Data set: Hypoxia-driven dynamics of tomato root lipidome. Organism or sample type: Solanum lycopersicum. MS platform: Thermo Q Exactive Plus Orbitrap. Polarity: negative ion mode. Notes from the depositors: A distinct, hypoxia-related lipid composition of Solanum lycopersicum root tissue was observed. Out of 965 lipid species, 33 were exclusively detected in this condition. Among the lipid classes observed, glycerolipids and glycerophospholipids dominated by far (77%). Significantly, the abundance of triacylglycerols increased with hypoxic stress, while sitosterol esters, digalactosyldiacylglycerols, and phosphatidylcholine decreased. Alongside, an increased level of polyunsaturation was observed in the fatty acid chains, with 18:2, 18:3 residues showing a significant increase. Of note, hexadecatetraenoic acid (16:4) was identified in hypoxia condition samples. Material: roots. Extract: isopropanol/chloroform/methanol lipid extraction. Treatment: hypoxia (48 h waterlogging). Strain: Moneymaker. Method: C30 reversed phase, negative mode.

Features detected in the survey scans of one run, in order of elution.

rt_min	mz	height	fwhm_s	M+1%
9.26	837.4831	2.4e5	6	39
9.26	257.9085	7.8e4	38	-
9.29	756.4827	1.7e5	16	51
9.31	112.9803	1.5e5	24	-
9.34	597.1889	1.4e5	40	-
9.37	146.9225	2.9e5	9	-
9.37	594.3782	1.6e5	11	24
9.37	821.5175	1.2e5	16	-
9.37	248.9604	8.2e4	19	-
9.37	943.4275	5.7e4	16	60
9.39	551.1991	1.1e5	12	36
9.39	680.4301	5.9e4	22	-
9.42	598.1915	5.7e4	19	-
9.44	820.5142	3.2e5	14	-
9.44	789.4803	1.6e5	13	40
9.44	112.9804	1.6e5	27	-
9.50	588.4307	1.7e5	17	36
9.50	669.4589	1.5e5	9	37
9.50	608.3939	7.3e4	13	46
9.52	663.4037	3.9e5	19	39
9.52	134.8934	3.3e5	9	-
9.52	332.8268	1.2e5	17	-
9.52	808.5139	6.0e4	11	-
9.52	816.5401	6.0e4	17	43
9.52	842.5556	5.7e4	21	-
9.52	200.8509	5.6e4	16	-
9.52	330.8572	5.5e4	19	-
9.55	801.4566	4.0e5	8	39
9.55	770.4984	8.3e4	21	60
9.58	112.9451	1.5e5	32	-
9.58	697.4901	1.5e5	14	49
9.58	144.8653	5.2e4	44	-
9.60	113.9876	5.9e5	257	-
9.60	134.8935	4.4e5	30	-
9.60	341.3062	1.6e5	11	-
9.60	136.8905	1.5e5	35	-
9.60	115.9151	1.1e5	28	-
9.60	127.0387	8.4e4	14	-
9.60	157.9000	8.1e4	35	-
9.60	260.8993	6.5e4	14	-
9.63	607.4219	2.1e5	11	35
9.63	778.4671	9.6e4	19	49
9.63	112.9977	6.3e4	13	-
9.63	116.9233	5.5e4	40	-
9.63	135.8936	5.5e4	37	-
9.66	334.8551	6.8e4	14	-
9.68	156.8939	1.1e5	127	-
9.68	407.1689	7.3e4	73	-
9.71	643.1790	2.0e5	27	-
9.74	765.4718	1.1e5	16	46
9.76	732.4614	9.9e4	14	49
9.76	668.4303	9.2e4	16	36
9.79	803.1975	2.6e5	19	70
9.79	113.0230	2.4e5	13	-
9.82	429.2948	1.1e5	10	26
9.84	216.8534	4.4e5	11	-
9.84	619.4219	3.3e5	14	38
9.84	683.4743	3.2e5	13	36
9.84	134.9206	1.7e5	29	-
9.84	160.9174	1.6e5	35	-
9.84	201.8585	1.4e5	18	-
9.84	158.9677	1.4e5	38	-
9.84	713.4408	1.1e5	10	45
9.84	115.8786	1.1e5	30	-
9.84	127.0388	1.0e5	34	-
9.84	217.8535	9.3e4	11	-
9.84	158.9090	8.5e4	35	-
9.87	130.9278	3.4e5	38	-
9.87	118.9351	1.5e5	37	-
9.87	145.9256	1.2e5	41	-
9.87	144.9587	7.1e4	35	-
9.87	115.9406	6.6e4	37	-
9.90	115.8797	9.0e4	16	-
9.90	158.9108	8.4e4	14	-
9.90	176.9124	5.8e4	19	-
9.92	160.9901	8.2e4	27	-
9.92	159.0405	7.6e4	27	-
9.92	144.9164	6.1e4	21	-
9.92	237.0804	5.4e4	22	-
9.95	829.4879	2.6e5	13	50
9.95	256.9063	1.1e5	18	-
9.95	808.5145	9.3e4	11	62
9.98	239.0596	9.1e4	18	-
9.98	806.1967	7.3e4	6	-
9.98	871.1852	6.4e4	6	85
9.98	116.9684	6.2e4	24	-
9.98	260.8994	6.1e4	14	-
9.98	198.8638	5.6e4	18	-
9.98	144.9784	5.4e4	30	-
10.00	142.9279	5.4e5	18	-
10.00	200.8583	4.9e5	18	-
10.00	259.9007	2.5e5	18	-
10.00	303.8986	2.2e5	19	-
10.00	115.9160	1.2e5	16	-
10.00	112.9461	1.2e5	34	-
10.00	665.4195	1.1e5	17	41
10.00	115.9605	9.7e4	24	-
10.00	336.8558	9.3e4	37	-
10.00	112.9977	8.1e4	24	-
10.00	803.4725	7.9e4	8	51
